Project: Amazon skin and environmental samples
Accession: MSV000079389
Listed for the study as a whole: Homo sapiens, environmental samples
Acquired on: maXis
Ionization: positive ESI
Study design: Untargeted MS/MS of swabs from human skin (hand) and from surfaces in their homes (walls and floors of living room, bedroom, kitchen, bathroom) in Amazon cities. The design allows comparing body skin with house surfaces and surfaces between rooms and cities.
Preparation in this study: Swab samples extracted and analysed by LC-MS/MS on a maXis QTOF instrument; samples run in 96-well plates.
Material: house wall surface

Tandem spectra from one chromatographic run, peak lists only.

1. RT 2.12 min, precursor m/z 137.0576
94.040 / 100
135.051 / 90
122.032 / 77
95.084 / 31

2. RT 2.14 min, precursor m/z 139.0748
139.078 / 100
95.047 / 62
121.968 / 55
122.060 / 46
102.970 / 41
97.066 / 36
111.042 / 36
95.082 / 35
116.965 / 34
113.101 / 31
97.101 / 30
124.043 / 30
126.956 / 28
98.955 / 25
115.969 / 24
123.084 / 23

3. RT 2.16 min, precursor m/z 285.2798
99.117 / 100
95.084 / 89
103.081 / 85
194.093 / 79
181.163 / 78
225.110 / 78
227.104 / 74
227.065 / 73
244.039 / 72
203.091 / 71
184.078 / 69
205.122 / 67
155.039 / 65
239.148 / 63
253.078 / 62
267.161 / 62
123.121 / 61
213.056 / 61
97.072 / 60
121.098 / 59
138.045 / 58
252.057 / 58
201.059 / 57
228.999 / 55
160.132 / 54
203.060 / 54
209.047 / 54
240.052 / 54
283.148 / 54
96.042 / 52
244.083 / 52
210.998 / 51
249.144 / 51
267.117 / 51
85.102 / 50
232.135 / 50

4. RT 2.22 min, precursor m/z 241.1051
153.052 / 100
221.063 / 62
155.077 / 61
163.013 / 57
129.052 / 55
225.012 / 55
215.060 / 52
159.113 / 51
181.084 / 50
166.068 / 49
164.113 / 48
167.068 / 47
85.061 / 46
107.081 / 46
154.885 / 46
193.058 / 46
151.079 / 45
177.089 / 45
206.985 / 45
179.071 / 45
218.041 / 45
210.083 / 44
96.089 / 43
183.098 / 43
147.001 / 42
223.125 / 42
241.102 / 42
125.098 / 41
158.999 / 41
123.115 / 41
145.096 / 40
225.074 / 40
90.063 / 39
194.950 / 39
233.062 / 39
121.102 / 38

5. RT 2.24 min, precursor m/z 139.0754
121.029 / 100
108.036 / 68
120.037 / 57
139.073 / 56
121.061 / 54
116.973 / 52
83.087 / 50
125.983 / 50
97.066 / 50
93.030 / 49
111.045 / 49
80.945 / 46
121.972 / 45
98.953 / 44
96.993 / 43
95.086 / 42
115.971 / 42
126.960 / 36
122.069 / 35
93.067 / 33

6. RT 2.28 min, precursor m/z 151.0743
151.076 / 100
135.102 / 48
95.084 / 48
89.060 / 43
109.072 / 43
123.079 / 38
132.004 / 37
125.061 / 35
105.069 / 33
93.067 / 32
110.012 / 24
134.062 / 21
136.051 / 13

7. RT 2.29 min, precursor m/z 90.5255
88.024 / 100
87.492 / 5

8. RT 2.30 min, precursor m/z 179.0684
179.070 / 100
138.974 / 66
168.033 / 45
171.067 / 45
163.140 / 42
84.961 / 41
158.036 / 41
177.079 / 40
143.108 / 39
152.109 / 39
131.973 / 37
151.116 / 37
107.069 / 36
139.963 / 35
167.058 / 35
121.970 / 35
99.042 / 33
127.944 / 32
161.067 / 30
93.071 / 27
155.973 / 27
159.971 / 26
139.073 / 23

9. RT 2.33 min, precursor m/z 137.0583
137.057 / 100
88.022 / 68
119.978 / 62
104.028 / 59
97.988 / 49
126.044 / 48
79.019 / 46
110.973 / 45

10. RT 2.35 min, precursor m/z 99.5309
77.299 / 100

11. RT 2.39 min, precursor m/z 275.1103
275.111 / 100
259.112 / 13
98.919 / 10
204.087 / 10
115.095 / 10
205.119 / 10
85.069 / 9
195.100 / 9
169.205 / 9
237.046 / 9
159.042 / 9
183.068 / 9
203.069 / 9
187.087 / 8
220.083 / 8
175.037 / 8
199.158 / 8
125.132 / 8
229.062 / 8
257.142 / 8
262.065 / 7
151.037 / 7
183.097 / 7
143.070 / 7
235.055 / 7
143.101 / 7
229.152 / 7
231.133 / 7
197.121 / 7
212.012 / 7
203.037 / 7
209.116 / 7
103.077 / 7
233.093 / 7
169.053 / 6
190.123 / 6

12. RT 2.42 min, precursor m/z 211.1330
151.112 / 100
169.084 / 91
169.122 / 83
132.032 / 73
171.109 / 73
148.057 / 65
95.050 / 64
165.060 / 62
99.047 / 61
153.072 / 61
135.079 / 60
175.100 / 60
195.099 / 59
169.053 / 58
96.047 / 56
175.069 / 55
152.033 / 55
179.066 / 54
84.961 / 52
149.092 / 52
200.037 / 52
151.037 / 51
194.049 / 51
179.036 / 50
193.118 / 50
153.093 / 50
192.104 / 50
103.908 / 48
112.078 / 48
139.106 / 48
154.129 / 48
193.045 / 48
197.113 / 48
121.043 / 46
151.079 / 46
109.099 / 45

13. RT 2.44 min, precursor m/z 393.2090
393.209 / 100
303.084 / 19
223.092 / 19
149.023 / 15
209.078 / 11
225.109 / 7
167.074 / 7
205.084 / 7
151.037 / 7
251.127 / 6
193.081 / 6
266.250 / 6
309.107 / 6
377.338 / 6
175.074 / 6
89.061 / 5
179.076 / 5
210.080 / 5
109.067 / 5
197.120 / 5
225.083 / 5
374.230 / 5
192.068 / 5
220.183 / 5
272.055 / 5
125.057 / 5
129.057 / 4
177.116 / 4
203.023 / 4
377.417 / 4
141.056 / 4
167.038 / 4
197.040 / 4
249.080 / 4
271.957 / 4
375.220 / 4

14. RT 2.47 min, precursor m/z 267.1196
267.121 / 100
249.152 / 37
144.967 / 27
162.143 / 27
123.117 / 27
125.065 / 27
209.074 / 26
111.114 / 25
85.102 / 25
143.061 / 25
163.076 / 25
232.120 / 24
188.070 / 24
249.115 / 23
133.103 / 23
250.067 / 23
257.098 / 23
106.040 / 22
107.083 / 22
165.126 / 22
127.073 / 22
161.140 / 22
202.090 / 22
222.107 / 22
195.058 / 22
201.023 / 22
168.106 / 21
206.091 / 21
221.152 / 21
95.083 / 21
229.200 / 21
239.151 / 20
101.061 / 20
132.089 / 20
167.104 / 20
203.145 / 20

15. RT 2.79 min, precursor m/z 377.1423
377.142 / 100
319.135 / 18
320.142 / 6
192.106 / 5
261.128 / 5
307.118 / 4
187.096 / 3
124.038 / 3
361.186 / 3
361.218 / 3
153.056 / 3
195.124 / 3
167.035 / 3
239.052 / 2
359.112 / 2
294.172 / 2
375.128 / 2
374.167 / 2
133.032 / 2
175.100 / 2
111.122 / 2
127.059 / 2
137.062 / 2
306.140 / 2
207.062 / 2
220.124 / 2
257.113 / 2
205.091 / 2
239.127 / 2
241.147 / 2
359.166 / 2
375.160 / 2
189.129 / 2
167.109 / 2
247.089 / 2
247.173 / 2

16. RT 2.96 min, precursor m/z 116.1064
116.106 / 100
100.077 / 9

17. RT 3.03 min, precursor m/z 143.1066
143.105 / 100
125.095 / 53
97.066 / 39
107.086 / 39
96.088 / 22
122.023 / 22
127.072 / 20
85.065 / 20
126.099 / 20
123.082 / 19
97.100 / 18
125.019 / 17
103.077 / 17
100.950 / 16
84.959 / 15
83.084 / 15

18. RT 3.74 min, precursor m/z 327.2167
125.096 / 100
291.197 / 75
309.207 / 68
327.212 / 67
107.085 / 54
151.112 / 43
325.203 / 39
209.154 / 36
191.141 / 34
143.106 / 32
109.064 / 31
149.096 / 31
93.071 / 27
307.195 / 26
95.086 / 26
127.076 / 25
135.116 / 25
99.045 / 25
153.090 / 24
175.109 / 23
111.082 / 23
211.168 / 22
145.104 / 22
273.186 / 21
325.161 / 20
292.109 / 20
233.147 / 19
121.067 / 19
157.107 / 19
191.105 / 19
83.049 / 19
135.083 / 19
159.102 / 19
165.128 / 19
175.148 / 18
163.112 / 18

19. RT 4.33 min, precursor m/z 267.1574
267.157 / 100
109.066 / 15
95.084 / 15
206.157 / 14
231.141 / 14
107.082 / 13
121.099 / 13
251.200 / 11
131.091 / 11
122.063 / 10
221.155 / 10
127.108 / 10
191.111 / 10
145.103 / 10
233.152 / 10
133.101 / 9
251.164 / 9
245.093 / 9
155.083 / 9
217.085 / 9
217.111 / 9
249.149 / 9
249.083 / 9
91.056 / 8
181.090 / 8
149.130 / 8
93.075 / 8
137.155 / 8
226.018 / 8
237.117 / 8
227.071 / 8
123.040 / 8
199.054 / 8
207.151 / 8
225.182 / 8
155.105 / 7

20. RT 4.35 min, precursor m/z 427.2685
427.271 / 100
117.091 / 77
151.111 / 68
109.065 / 55
93.068 / 53
175.132 / 50
127.112 / 50
211.135 / 47
223.137 / 40
147.115 / 37
135.079 / 37
411.274 / 37
99.041 / 36
391.254 / 36
143.102 / 35
227.131 / 35
127.074 / 34
183.097 / 34
203.108 / 34
225.116 / 34
425.223 / 34
249.145 / 33
123.116 / 33
149.093 / 33
169.085 / 33
125.094 / 32
389.228 / 32
95.084 / 32
235.071 / 32
221.080 / 31
408.269 / 31
377.271 / 31
188.106 / 31
215.144 / 30
171.103 / 29
177.125 / 29

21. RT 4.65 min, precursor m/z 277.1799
277.177 / 100
231.176 / 56
259.174 / 39
213.166 / 32
236.135 / 30
134.101 / 28
99.043 / 28
191.088 / 27
232.177 / 27
183.121 / 27
149.029 / 24
186.098 / 23
149.094 / 23
259.103 / 23
170.062 / 22
167.113 / 21
171.036 / 21
96.091 / 20
140.113 / 20
173.128 / 20
175.148 / 20
249.128 / 20
179.106 / 19
219.208 / 19
131.050 / 19
193.079 / 19
207.118 / 19
259.205 / 19
93.071 / 18
125.088 / 18
133.101 / 18
151.081 / 18
233.154 / 18
157.097 / 18
185.128 / 18
242.071 / 18

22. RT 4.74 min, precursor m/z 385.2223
385.219 / 100
139.075 / 61
367.245 / 47
95.085 / 46
239.162 / 44
383.244 / 43
97.067 / 43
195.099 / 43
165.091 / 42
121.099 / 38
213.113 / 37
125.094 / 36
329.219 / 36
227.125 / 34
367.214 / 34
155.104 / 33
99.044 / 32
137.127 / 31
167.104 / 31
101.058 / 30
133.087 / 28
349.200 / 28
351.216 / 26
211.135 / 26
288.181 / 26
370.218 / 26
365.233 / 25
127.077 / 25
366.292 / 24
263.164 / 24
203.108 / 24
260.202 / 24
181.118 / 23
197.122 / 23
157.087 / 23
187.114 / 23

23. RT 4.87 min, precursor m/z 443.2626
425.256 / 100
217.144 / 91
427.233 / 71
283.157 / 52
209.118 / 50
441.238 / 46
93.070 / 43
108.091 / 43
239.128 / 42
111.082 / 40
409.255 / 40
127.075 / 39
99.080 / 39
153.090 / 38
127.111 / 35
109.100 / 35
133.099 / 35
163.112 / 35
203.139 / 34
213.110 / 32
253.144 / 32
161.095 / 31
425.312 / 29
223.128 / 29
99.043 / 28
443.259 / 27
173.128 / 27
317.145 / 27
406.305 / 27
391.736 / 26
409.224 / 26
300.145 / 26
183.097 / 26
195.095 / 25
95.051 / 25
191.111 / 25

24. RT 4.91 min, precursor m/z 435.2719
435.272 / 100
433.255 / 11
227.128 / 5
433.217 / 4
245.139 / 3
418.264 / 2
375.212 / 2
336.190 / 2
320.189 / 2
399.234 / 2
397.252 / 2
167.107 / 2
377.231 / 1
349.177 / 1
153.090 / 1
175.110 / 1
419.246 / 1
335.183 / 1
417.262 / 1
275.135 / 1
155.107 / 1
177.089 / 1
279.118 / 1
401.268 / 1
105.068 / 1
343.156 / 1
331.219 / 1
319.182 / 1
183.104 / 1
277.134 / 1
271.143 / 1
209.117 / 1
229.144 / 1
415.256 / 1
225.119 / 1
301.173 / 1

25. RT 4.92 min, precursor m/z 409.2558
409.253 / 100
391.240 / 80
407.238 / 76
125.098 / 65
393.261 / 60
275.198 / 48
309.201 / 46
143.104 / 45
153.093 / 45
121.100 / 44
207.100 / 42
351.210 / 42
184.107 / 42
407.194 / 41
133.097 / 39
394.266 / 39
235.169 / 38
175.109 / 37
285.195 / 37
375.246 / 36
203.148 / 36
168.118 / 35
181.120 / 35
107.085 / 34
238.140 / 34
375.182 / 34
231.168 / 33
357.234 / 33
373.311 / 33
165.097 / 33
173.137 / 32
299.102 / 31
165.125 / 31
243.203 / 31
252.121 / 31
373.235 / 31

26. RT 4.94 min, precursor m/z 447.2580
259.155 / 100
429.247 / 100
227.126 / 89
241.141 / 73
445.259 / 59
121.100 / 46
111.082 / 45
429.283 / 44
171.098 / 43
151.079 / 41
245.136 / 40
143.103 / 39
347.190 / 39
193.118 / 38
404.200 / 37
413.250 / 35
157.097 / 35
105.071 / 33
128.083 / 33
223.141 / 32
265.143 / 32
267.157 / 30
133.106 / 29
294.206 / 29
430.255 / 29
119.088 / 28
86.065 / 28
211.127 / 28
139.113 / 28
230.143 / 28
246.148 / 28
359.294 / 28
207.031 / 27
243.025 / 27
427.229 / 27
432.252 / 27

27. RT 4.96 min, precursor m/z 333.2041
333.203 / 100
331.185 / 22
133.082 / 21
277.214 / 18
313.157 / 17
172.148 / 15
259.203 / 15
315.685 / 14
233.239 / 14
217.130 / 14
317.213 / 14
187.081 / 14
297.239 / 14
125.093 / 13
179.074 / 13
110.066 / 13
195.097 / 13
183.099 / 13
189.134 / 13
284.139 / 13
287.197 / 13
141.162 / 13
206.068 / 13
219.137 / 13
271.193 / 13
317.194 / 13
331.241 / 13
97.101 / 12
141.094 / 12
193.075 / 12
99.078 / 12
123.081 / 12
184.091 / 12
242.207 / 12
85.061 / 12
234.096 / 12

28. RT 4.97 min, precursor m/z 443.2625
227.127 / 100
441.247 / 82
217.142 / 77
125.096 / 72
167.106 / 70
153.087 / 66
150.097 / 60
113.060 / 60
283.168 / 59
425.258 / 59
157.125 / 57
163.114 / 57
405.304 / 55
423.228 / 53
405.263 / 52
280.148 / 52
245.034 / 50
176.109 / 48
283.145 / 48
406.272 / 48
162.103 / 47
209.118 / 47
230.113 / 46
255.155 / 46
369.167 / 46
387.261 / 46
99.084 / 46
310.244 / 46
403.218 / 46
143.108 / 45
225.150 / 45
426.259 / 45
149.060 / 43
172.075 / 43
397.204 / 42
290.159 / 41

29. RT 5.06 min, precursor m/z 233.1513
233.151 / 100
171.138 / 52
87.042 / 38
172.096 / 29
209.096 / 20
105.077 / 19
189.133 / 18
216.181 / 18
191.067 / 17
151.062 / 17
153.072 / 17
211.127 / 17
175.115 / 16
160.109 / 15
177.137 / 15
112.076 / 15
175.153 / 15
216.102 / 15
220.089 / 14
221.036 / 14
207.054 / 14
119.087 / 14
225.074 / 14
173.101 / 13
113.054 / 13
173.044 / 13
97.064 / 12
178.104 / 12
197.090 / 11
167.083 / 10
217.158 / 10
229.077 / 10
202.121 / 9
197.135 / 8
86.058 / 7
175.205 / 5

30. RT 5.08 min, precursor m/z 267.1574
267.156 / 100
137.096 / 13
249.146 / 10
251.200 / 10
249.182 / 10
123.122 / 10
203.114 / 10
231.133 / 9
172.111 / 9
220.165 / 8
157.087 / 8
166.068 / 8
223.063 / 8
111.047 / 7
179.020 / 7
202.104 / 7
109.100 / 7
95.084 / 7
197.107 / 7
175.113 / 7
100.088 / 6
119.087 / 6
190.164 / 6
180.086 / 6
215.179 / 6
229.076 / 6
153.126 / 6
195.122 / 6
248.143 / 6
240.083 / 6
124.125 / 6
139.077 / 6
184.105 / 6
141.054 / 6
167.012 / 6
149.137 / 6

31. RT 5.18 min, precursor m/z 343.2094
343.210 / 100
95.085 / 25
151.076 / 25
127.115 / 17
207.103 / 16
137.097 / 16
341.267 / 15
123.080 / 15
245.191 / 15
99.042 / 14
323.261 / 14
155.105 / 14
276.196 / 14
307.185 / 13
327.236 / 13
227.068 / 13
250.070 / 12
111.087 / 12
316.700 / 12
97.103 / 12
286.130 / 12
297.225 / 12
217.147 / 12
197.054 / 11
280.162 / 11
187.138 / 11
133.103 / 11
326.243 / 11
101.023 / 10
181.099 / 10
231.124 / 10
341.144 / 10
281.208 / 10
283.118 / 10
323.185 / 10
173.096 / 10

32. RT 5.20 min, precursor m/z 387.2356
387.235 / 100
297.241 / 20
385.283 / 15
205.136 / 11
97.097 / 11
353.268 / 11
227.133 / 11
139.110 / 11
135.081 / 10
171.102 / 10
281.255 / 9
333.274 / 9
99.047 / 9
201.096 / 9
184.107 / 9
315.240 / 9
113.099 / 8
111.082 / 8
154.092 / 8
217.105 / 8
180.113 / 8
226.120 / 8
192.143 / 8
131.086 / 8
101.059 / 7
277.241 / 7
95.082 / 7
165.129 / 7
280.145 / 7
371.251 / 7
217.144 / 7
371.281 / 7
151.113 / 7
191.105 / 7
351.294 / 7
254.137 / 7

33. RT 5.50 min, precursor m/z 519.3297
519.329 / 100
517.312 / 61
501.316 / 13
485.319 / 9
499.308 / 8
338.238 / 8
179.107 / 7
205.086 / 7
149.097 / 7
419.246 / 7
503.306 / 7
500.745 / 6
207.098 / 6
341.199 / 6
163.111 / 6
461.283 / 6
421.218 / 6
93.070 / 6
141.090 / 6
417.266 / 6
459.269 / 6
191.146 / 6
517.370 / 6
348.201 / 5
504.322 / 5
499.338 / 5
516.306 / 5
249.146 / 5
127.135 / 5
238.113 / 5
404.250 / 5
231.133 / 5
126.999 / 5
256.075 / 5
305.172 / 5
153.092 / 5

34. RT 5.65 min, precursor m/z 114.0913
114.091 / 100
113.963 / 12
113.056 / 5
113.023 / 4

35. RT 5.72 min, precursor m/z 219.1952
89.058 / 100
101.096 / 94
158.081 / 72
125.095 / 66
201.155 / 60
99.082 / 49
170.057 / 48
196.123 / 44
200.096 / 44
105.071 / 43
161.135 / 42
217.079 / 42
172.091 / 39
183.140 / 38
107.068 / 37
137.094 / 36
145.120 / 35
148.122 / 35
205.091 / 35
97.097 / 30
184.107 / 30
124.988 / 27
204.098 / 27
163.127 / 12
203.176 / 9
171.817 / 4

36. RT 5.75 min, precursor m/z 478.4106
478.410 / 100
240.267 / 52
461.323 / 26
153.095 / 12
460.315 / 11
284.293 / 10
314.264 / 10
217.158 / 9
267.157 / 9
403.292 / 9
139.111 / 9
173.131 / 9
462.329 / 9
293.210 / 8
99.044 / 8
241.269 / 8
253.195 / 8
261.150 / 8
208.146 / 8
418.266 / 8
463.313 / 7
443.314 / 7
239.165 / 7
121.103 / 7
125.057 / 7
277.148 / 7
318.216 / 7
328.169 / 7
107.083 / 7
209.148 / 7
122.036 / 7
81.075 / 6
267.120 / 6
420.285 / 6
125.095 / 6
189.127 / 6

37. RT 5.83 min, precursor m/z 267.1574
267.158 / 100
251.200 / 19
186.114 / 15
125.095 / 12
172.096 / 11
175.116 / 9
210.116 / 9
242.136 / 9
248.171 / 9
167.112 / 8
196.184 / 8
159.115 / 7
213.056 / 7
107.089 / 7
123.115 / 7
175.146 / 7
87.048 / 7
179.175 / 7
121.097 / 7
195.122 / 7
97.101 / 6
100.044 / 6
145.048 / 6
168.108 / 6
192.106 / 6
111.082 / 6
139.110 / 6
226.119 / 6
249.115 / 6
183.103 / 6
105.069 / 6
171.098 / 6
149.053 / 6
159.075 / 6
231.136 / 6
172.124 / 6

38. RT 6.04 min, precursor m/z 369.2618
293.215 / 100
351.257 / 97
367.253 / 66
189.123 / 58
353.264 / 57
352.257 / 57
369.267 / 56
158.133 / 54
151.113 / 53
182.122 / 52
123.121 / 48
256.110 / 48
350.333 / 48
227.132 / 47
124.052 / 45
185.082 / 45
204.149 / 44
222.164 / 44
109.102 / 43
161.137 / 43
137.131 / 43
171.119 / 42
264.255 / 42
194.124 / 41
111.079 / 41
114.085 / 41
119.085 / 40
125.059 / 40
141.081 / 40
127.116 / 39
209.119 / 39
345.165 / 39
127.039 / 39
128.114 / 39
307.229 / 39
346.204 / 39

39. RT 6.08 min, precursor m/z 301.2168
301.219 / 100
187.112 / 28
237.220 / 21
174.137 / 15
255.204 / 15
109.100 / 15
145.101 / 14
110.116 / 14
199.145 / 14
285.182 / 13
264.142 / 12
165.088 / 11
281.244 / 11
121.108 / 11
147.117 / 10
245.152 / 10
283.209 / 10
253.201 / 10
212.030 / 10
249.266 / 10
95.088 / 10
213.127 / 10
93.069 / 9
263.236 / 9
265.151 / 9
290.684 / 9
299.291 / 9
293.143 / 9
244.148 / 9
129.057 / 9
256.225 / 9
111.118 / 9
135.118 / 9
210.118 / 9
238.223 / 9
267.273 / 9

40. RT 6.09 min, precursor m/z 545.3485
545.346 / 100
543.322 / 32
542.316 / 24
525.344 / 20
527.343 / 18
125.097 / 18
283.145 / 17
159.117 / 17
489.338 / 16
359.218 / 16
203.105 / 16
263.164 / 16
255.228 / 15
507.364 / 15
227.126 / 15
526.344 / 14
161.094 / 14
193.166 / 13
387.253 / 13
275.201 / 13
277.179 / 13
293.191 / 13
241.141 / 13
243.168 / 12
277.145 / 12
319.229 / 12
155.088 / 11
325.208 / 11
205.121 / 11
158.063 / 11
283.191 / 11
509.323 / 11
98.985 / 11
182.090 / 11
403.251 / 11
455.272 / 11
